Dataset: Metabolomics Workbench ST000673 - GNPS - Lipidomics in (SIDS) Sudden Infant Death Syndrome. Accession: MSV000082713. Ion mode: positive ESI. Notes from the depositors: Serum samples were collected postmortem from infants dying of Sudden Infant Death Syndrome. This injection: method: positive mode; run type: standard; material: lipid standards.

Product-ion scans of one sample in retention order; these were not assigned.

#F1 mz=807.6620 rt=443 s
strong (>30%): 579.5351 720.5539 807.6549
medium (5-30%): 580.5306

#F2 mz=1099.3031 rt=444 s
strong (>30%): 579.5347 1099.3032
medium (5-30%): 720.5502 762.6017 763.6101 784.5935
weak (<5%): 184.0723 580.5216 580.5565 721.5438 762.5702 762.6543 763.5854 785.5698

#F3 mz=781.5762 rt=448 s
strong (>30%): 781.5698
medium (5-30%): 492.3438
weak (<5%): 433.2658 492.2836 493.3535 579.5346 646.4425 646.9427 654.2695 741.4486 741.4808 762.6095 763.6049 779.0767

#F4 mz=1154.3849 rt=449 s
strong (>30%): 762.5970 784.5779 1154.3783
medium (5-30%): 184.0726 725.5063 763.6059 785.5841
weak (<5%): 601.5153

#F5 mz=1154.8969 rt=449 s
strong (>30%): 762.5941 763.6044 784.5779 785.5848 1154.8809
medium (5-30%): 184.0735 725.5043 764.6060 786.5828
weak (<5%): 601.5140 726.5104

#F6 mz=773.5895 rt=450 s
strong (>30%): 762.5994
medium (5-30%): 184.0722 601.5139 725.5109 763.6009 773.5843
weak (<5%): 579.5339

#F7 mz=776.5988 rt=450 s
strong (>30%): 768.6068 776.5938
medium (5-30%): 585.5452 601.5190 709.5427 716.4724 725.5132 769.5999
weak (<5%): 439.2677 498.3440 579.5184 718.5870 726.5144 769.6329

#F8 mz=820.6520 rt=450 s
strong (>30%): 762.5996
medium (5-30%): 184.0729 820.6516

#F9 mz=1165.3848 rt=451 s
strong (>30%): 784.5812 1165.3741
medium (5-30%): 725.5095 785.5862
weak (<5%): 601.5121

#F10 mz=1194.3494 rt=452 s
strong (>30%): 784.5823 1194.3506
medium (5-30%): 663.4677 725.5097 785.5942 786.5905 842.5322 1162.8679 1163.3503 1172.8615
weak (<5%): 601.5240 663.4464 842.5612 1174.7460

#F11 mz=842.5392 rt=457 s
strong (>30%): 784.5779 842.5374
medium (5-30%): 725.5057
weak (<5%): 579.5373 601.5157

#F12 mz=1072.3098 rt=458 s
strong (>30%): 1072.2992
medium (5-30%): 355.0685 371.1003 429.0851 445.1184 503.1048 1037.2618
weak (<5%): 266.9982 281.0511 341.0172 519.1366 577.1168 784.5779 1021.2240

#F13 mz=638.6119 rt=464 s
strong (>30%): 638.6069
medium (5-30%): 283.2621 311.2943
weak (<5%): 537.4370 565.5637 603.5150 636.5539

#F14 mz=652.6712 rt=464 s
strong (>30%): 652.6708
medium (5-30%): 88.1128 565.5716
weak (<5%): 177.1174 281.2993 299.3091 309.3174 310.3058 452.8112 535.5408 564.4047 650.5837

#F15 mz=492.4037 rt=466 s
strong (>30%): 102.1287 492.4056
medium (5-30%): 307.1091 363.1739 419.2306 475.2999
weak (<5%): 88.1130 251.0509 411.0987

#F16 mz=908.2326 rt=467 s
strong (>30%): 908.2340
medium (5-30%): 341.0179 355.0697 371.1022 429.0883 445.1218
weak (<5%): 223.0660 266.9950 281.0510 297.0841 299.0633 519.1483 813.3514 848.5315

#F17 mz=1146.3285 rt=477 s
strong (>30%): 1146.3228
medium (5-30%): 355.0688 371.1002 429.0870 445.1189 1111.2827
weak (<5%): 221.0824 266.9967 281.0501 341.0179 503.1051 519.1357 577.1257 1095.2559

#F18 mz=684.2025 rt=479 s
strong (>30%): 684.2020
medium (5-30%): 341.0180 355.0700 429.0887
weak (<5%): 147.0655 207.0320 221.0845 266.9988 281.0515 295.1022 324.9884 400.9835 475.0038 489.0568

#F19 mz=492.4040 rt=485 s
strong (>30%): 102.1286 492.4036
medium (5-30%): 307.1112 363.1732 419.2347 475.2962
weak (<5%): 60.0849 88.1130 101.1086 149.0259 251.0479

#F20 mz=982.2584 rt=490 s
strong (>30%): 982.2552
medium (5-30%): 355.0692 371.1015 429.0888 445.1213
weak (<5%): 223.0633 267.0004 281.0528 297.0816 341.0189 503.1103 519.1378 521.1174 593.1556

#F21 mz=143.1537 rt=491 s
strong (>30%): 143.1544
medium (5-30%): 59.0635 84.0833 101.1086
weak (<5%): 60.0477 102.0920 125.1082

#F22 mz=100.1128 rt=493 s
strong (>30%): 55.0576 83.0872 100.1139
medium (5-30%): 53.0418 58.0669

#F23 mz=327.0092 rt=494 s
strong (>30%): 98.9854 174.9907 215.0235 250.9982 327.0084
medium (5-30%): 80.9766 88.1124 152.0602 168.0592 224.9789 228.0957 251.0426 266.9982 310.1750

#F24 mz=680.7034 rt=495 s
strong (>30%): 607.3919 663.4497
medium (5-30%): 495.2672 551.3253 680.7021
weak (<5%): 88.1136 439.2091 593.5955

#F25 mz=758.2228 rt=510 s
strong (>30%): 758.2192
medium (5-30%): 281.0500 341.0163 355.0691 415.0360 429.0874 503.1071
weak (<5%): 147.0651 207.0307 221.0835 266.9983 295.1039 326.9629 475.0029

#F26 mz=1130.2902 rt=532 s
strong (>30%): 1130.2900
medium (5-30%): 355.0691 371.1006 429.0878 445.1188
weak (<5%): 266.9980 281.0508 297.0811 341.0164 415.0366 503.1066 519.1385

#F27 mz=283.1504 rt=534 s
strong (>30%): 114.9612 171.0226 283.1532
medium (5-30%): 102.9689 162.9887 163.0243 196.1429 199.1421 227.0863
weak (<5%): 84.0837 96.9512 182.0836 223.0475 265.2162

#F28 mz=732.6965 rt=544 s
strong (>30%): 732.6978
medium (5-30%): 88.1130 547.3315
weak (<5%): 133.0859 177.1117 715.5077 715.5745

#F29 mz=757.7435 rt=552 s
strong (>30%): 100.1130 757.7425
medium (5-30%): 697.5867
weak (<5%): 83.0872 337.2408 338.2439 696.5844

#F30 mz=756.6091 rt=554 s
strong (>30%): 696.5823 756.6047
medium (5-30%): 337.2410
weak (<5%): 100.1132 397.2908 416.3081 636.5246

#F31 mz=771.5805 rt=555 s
strong (>30%): 771.5790
medium (5-30%): 352.2162 431.2836 640.6276 711.5612 753.5720
weak (<5%): 114.0921 360.3528 473.2992 491.3054 651.5062 718.5853 730.4139 736.4980

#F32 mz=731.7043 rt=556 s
strong (>30%): 74.0984
medium (5-30%): 88.1130 102.1276 341.2620 644.5861 672.0892 672.1350
weak (<5%): 74.0636 324.1687 671.9026 695.5790 714.5401

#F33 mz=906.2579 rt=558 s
strong (>30%): 906.2584
medium (5-30%): 355.0694 429.0884
weak (<5%): 207.0315 221.0835 266.9998 281.0514 295.1023 341.0177 369.1225 400.9800 415.0374 503.1050 889.2336

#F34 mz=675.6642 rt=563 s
strong (>30%): 640.6274
medium (5-30%): 360.3515 675.6628
weak (<5%): 658.6384

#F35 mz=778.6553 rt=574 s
strong (>30%): 473.3278 743.6210 778.6569
medium (5-30%): 221.0473 461.2914 725.6127 761.6304
weak (<5%): 193.0159 237.0420 489.3246 491.3385 713.5770 731.5811 760.6494

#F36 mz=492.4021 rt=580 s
strong (>30%): 102.1282 492.4048
medium (5-30%): 363.1724 419.2362 475.2970
weak (<5%): 307.1101

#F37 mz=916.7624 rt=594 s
strong (>30%): 355.0701 371.1012 916.7625
medium (5-30%): 266.9977 281.0506 341.0188 356.0704 357.0682 372.1021 373.0995 429.0894 430.0895 445.1198 446.1199

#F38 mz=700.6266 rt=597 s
strong (>30%): 683.5945 700.6249
medium (5-30%): 143.0154 413.3069 580.5359 602.5151

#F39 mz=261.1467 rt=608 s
strong (>30%): 98.9762 158.9964 159.9994
medium (5-30%): 99.9793 140.0031 141.0056 159.0323 160.0364 200.0245 200.0604 201.0256 201.0625 220.0587 226.1841

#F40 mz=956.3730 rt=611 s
strong (>30%): 956.3701
medium (5-30%): 88.1133 939.7628
weak (<5%): 88.0765 291.2323 631.5274 655.4909

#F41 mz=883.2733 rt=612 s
strong (>30%): 883.2734
medium (5-30%): 578.8138 579.8212 580.8278 581.8323 610.8747 611.8792
weak (<5%): 577.8076 582.8336 609.8519 612.8887 613.8939 880.4341

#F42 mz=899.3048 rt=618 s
strong (>30%): 899.3032
medium (5-30%): 594.8445 595.8472 596.8575 597.8619 610.8705 611.8791 612.8848
weak (<5%): 593.8400 598.8665 609.8716 613.8928

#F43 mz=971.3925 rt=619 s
strong (>30%): 971.3931
medium (5-30%): 88.1130 622.2946 846.5451 906.6431 936.6816
weak (<5%): 621.2904 774.5450 792.5460 845.5451 864.5685 876.5869 876.6149 888.6141

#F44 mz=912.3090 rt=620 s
strong (>30%): 912.3120
medium (5-30%): 607.8507 608.8570 609.8648 610.8729 611.8777 612.8831
weak (<5%): 606.8442 613.8915

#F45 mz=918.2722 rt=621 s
strong (>30%): 613.8898
medium (5-30%): 612.8853 614.8988
weak (<5%): 611.8936 615.8966

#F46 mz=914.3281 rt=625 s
strong (>30%): 609.8643 610.8708 611.8768 914.3221
medium (5-30%): 608.8589 612.8834 613.8903
weak (<5%): 614.8929

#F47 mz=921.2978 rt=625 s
strong (>30%): 921.2965
medium (5-30%): 614.8937 615.8969 616.8991
weak (<5%): 611.8784 612.8798 613.8901 632.8535 633.8600

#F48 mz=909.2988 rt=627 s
strong (>30%): 909.2916
medium (5-30%): 604.8310 605.8386 606.8458 607.8496 608.8557 609.8642 610.8756
weak (<5%): 579.5297 580.5419 603.8246 611.8788 612.8818 613.8731

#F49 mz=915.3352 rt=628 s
strong (>30%): 611.8767 915.3297
medium (5-30%): 610.8699 612.8831 613.8880
weak (<5%): 609.8634 614.8906

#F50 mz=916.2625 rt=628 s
strong (>30%): 611.8773 612.8846 613.8892
medium (5-30%): 610.8711 916.2557
weak (<5%): 614.8957

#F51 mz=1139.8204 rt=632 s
strong (>30%): 1139.8125
medium (5-30%): 355.0698 356.0688 357.0682 371.1006 372.1016 373.0986 429.0875 445.1190
weak (<5%): 281.0496 341.0188 431.0880 446.1188 447.1172

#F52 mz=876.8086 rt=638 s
strong (>30%): 577.5173 603.5333 876.7987
medium (5-30%): 575.4999
weak (<5%): 579.5316 605.5480 859.7710

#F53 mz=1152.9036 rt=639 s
strong (>30%): 985.7540 1057.7603 1087.8066 1117.8533 1135.8615
medium (5-30%): 845.5517 1003.7623 1069.7993 1075.7799 1099.8513
weak (<5%): 805.4751 1069.7515 1075.7423 1099.8096

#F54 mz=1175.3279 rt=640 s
strong (>30%): 1175.3300
medium (5-30%): 281.0528 341.0186 355.0699 356.0699 371.1002 372.1030 429.0880 430.0873 445.1169
weak (<5%): 373.1006 446.1237 503.1031 504.1044

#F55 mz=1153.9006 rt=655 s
strong (>30%): 1058.7578 1153.8849
medium (5-30%): 986.7581 1088.8011 1118.8525
weak (<5%): 985.7504 1004.7499 1004.7849 1057.7482 1070.7924 1076.7656 1100.8223 1136.8267 1136.8723

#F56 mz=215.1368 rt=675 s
strong (>30%): 113.9510 154.9769
medium (5-30%): 69.9625 131.0811 131.9611 173.1279 174.0079
weak (<5%): 71.9411 89.0362 155.9960 173.0930 173.9906 197.1159 198.1304

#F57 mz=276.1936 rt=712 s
strong (>30%): 234.1837 276.1956
medium (5-30%): 154.9753 158.0127 161.0957 178.1205 217.1581 220.1339 233.1892 241.1061 241.1462 241.1806 259.0777 259.1611

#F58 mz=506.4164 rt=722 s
strong (>30%): 116.1435 506.4196
medium (5-30%): 88.1131
weak (<5%): 74.0971 102.1271

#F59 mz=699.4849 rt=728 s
strong (>30%): 699.4922
medium (5-30%): 579.5340 601.5171
weak (<5%): 120.9665 697.2561

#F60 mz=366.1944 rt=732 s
strong (>30%): 88.1133 279.0934 366.1995
medium (5-30%): 201.0459
weak (<5%): 331.2537 349.2296

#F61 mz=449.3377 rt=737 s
strong (>30%): 59.0631 449.3393
weak (<5%): 88.1126 414.2890

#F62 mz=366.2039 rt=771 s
strong (>30%): 88.1129 279.0927
medium (5-30%): 201.0456
weak (<5%): 331.2498 349.1982 349.2448 349.2914

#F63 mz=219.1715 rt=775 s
strong (>30%): 98.9762 159.0324 219.1746
medium (5-30%): 54.9889 158.9959 203.1428

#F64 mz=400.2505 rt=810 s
strong (>30%): 88.1130 400.2488
medium (5-30%): 271.1541 383.2783
weak (<5%): 74.0987 382.3214

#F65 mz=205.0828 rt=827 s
strong (>30%): 122.9412 127.9559 128.9573 163.9685 169.9659 170.9675 186.9928 187.9948
medium (5-30%): 78.9532 119.9775 124.0835 170.0909 170.1193 205.0860

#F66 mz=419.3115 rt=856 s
strong (>30%): 149.0228 419.3153
medium (5-30%): 71.0865 85.1025 88.1125 127.1489 275.1618 293.1754
weak (<5%): 57.0733 89.1151 167.0332 314.9590 384.3187 402.3372

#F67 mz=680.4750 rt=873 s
strong (>30%): 607.3911 663.4520
medium (5-30%): 495.2643 551.3276 680.4807
weak (<5%): 439.2056

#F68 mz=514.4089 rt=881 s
strong (>30%): 88.1129 328.2005 329.2042 413.2656
medium (5-30%): 89.0601 116.1450 133.0846 327.2024 497.2734 497.3773 497.3972
weak (<5%): 102.1289 132.1373 497.4512

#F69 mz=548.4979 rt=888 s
strong (>30%): 149.0595 419.3510 475.4148 548.5029
medium (5-30%): 107.0497 163.1109 167.0694 531.4780
weak (<5%): 88.1130 205.1237 219.1760 531.4042

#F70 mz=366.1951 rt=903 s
strong (>30%): 88.1130 279.0931 366.1967
medium (5-30%): 201.0456 331.2490
weak (<5%): 223.1078 349.2020 349.2633

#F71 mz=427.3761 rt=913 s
strong (>30%): 88.1133 185.1175
medium (5-30%): 89.1148 100.1141 102.1266 121.0988 203.1377 262.9748 344.9858 381.3125 410.3816 410.3944 410.4173
weak (<5%): 410.2243

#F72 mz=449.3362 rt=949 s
strong (>30%): 59.0631 449.3397
weak (<5%): 88.1142 366.2021

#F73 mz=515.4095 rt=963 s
strong (>30%): 515.4141
medium (5-30%): 88.1138 143.0153 329.2156 414.2699 437.2128 455.2227
weak (<5%): 55.0209 115.0234 125.1083 161.0275 328.2086 347.2229 413.2706

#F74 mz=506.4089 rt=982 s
strong (>30%): 116.1434
medium (5-30%): 88.1130
weak (<5%): 471.2281

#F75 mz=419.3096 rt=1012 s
strong (>30%): 149.0226 419.3154
medium (5-30%): 57.0733 71.0875 85.1026 88.1132 127.1480 275.1648 293.1744 358.9576 402.3409
weak (<5%): 167.0339 314.9665 384.2810

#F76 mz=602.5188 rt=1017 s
strong (>30%): 88.1133 602.5146
weak (<5%): 133.0859 415.2522 416.2578 417.2578 585.4437

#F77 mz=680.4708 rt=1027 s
strong (>30%): 607.3901 663.4518
medium (5-30%): 495.2661 551.3272 680.4782
weak (<5%): 439.2040

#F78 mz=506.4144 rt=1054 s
strong (>30%): 116.1438 506.4211
medium (5-30%): 88.1138

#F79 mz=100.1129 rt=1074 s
strong (>30%): 55.0578 83.0873 100.1133

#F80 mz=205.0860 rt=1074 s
strong (>30%): 88.1146 118.0879 127.9540 164.9117 169.9670 170.0909 170.9650 186.9869 187.9957 205.0857
medium (5-30%): 91.0543 124.0841 128.9524 145.0153

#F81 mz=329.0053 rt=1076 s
strong (>30%): 98.9850 174.9906 176.9893 252.9968 329.0030
medium (5-30%): 80.9751 88.1134 164.9223 250.9980 251.0103 269.9457 270.1464 290.8778 312.3227

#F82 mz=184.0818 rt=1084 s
strong (>30%): 82.9991 101.0091 101.1083 124.0245 143.0556
medium (5-30%): 59.0644 84.0814 143.0193 184.0850
weak (<5%): 101.9493 111.0052 125.0259 142.0507 142.9379

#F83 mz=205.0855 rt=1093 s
strong (>30%): 84.9966 103.0060 118.0874 127.9567 145.0034 145.0545 169.9672 170.9688 186.9897 187.1129 187.9940 188.0909
medium (5-30%): 102.9682 163.9661

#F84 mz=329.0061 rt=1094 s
strong (>30%): 98.9846 174.9914 252.9967 329.0061
medium (5-30%): 88.1140 176.9874 224.9614 228.0159 250.9986 255.1166 294.1753 312.1493 312.1997
weak (<5%): 269.1060

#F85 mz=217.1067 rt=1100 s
strong (>30%): 98.9759 158.0123 217.1046
medium (5-30%): 97.9951 173.0826 175.9851
weak (<5%): 71.9557 83.0496 115.9575 129.0644 133.9748 157.0185 158.9980 180.9762

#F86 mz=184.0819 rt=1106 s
strong (>30%): 82.9990 101.0087 101.1078 124.0234 143.0548
medium (5-30%): 84.0816 111.0022 143.0180 184.0800
weak (<5%): 59.0628 125.0252 126.0921 142.9741 167.0596
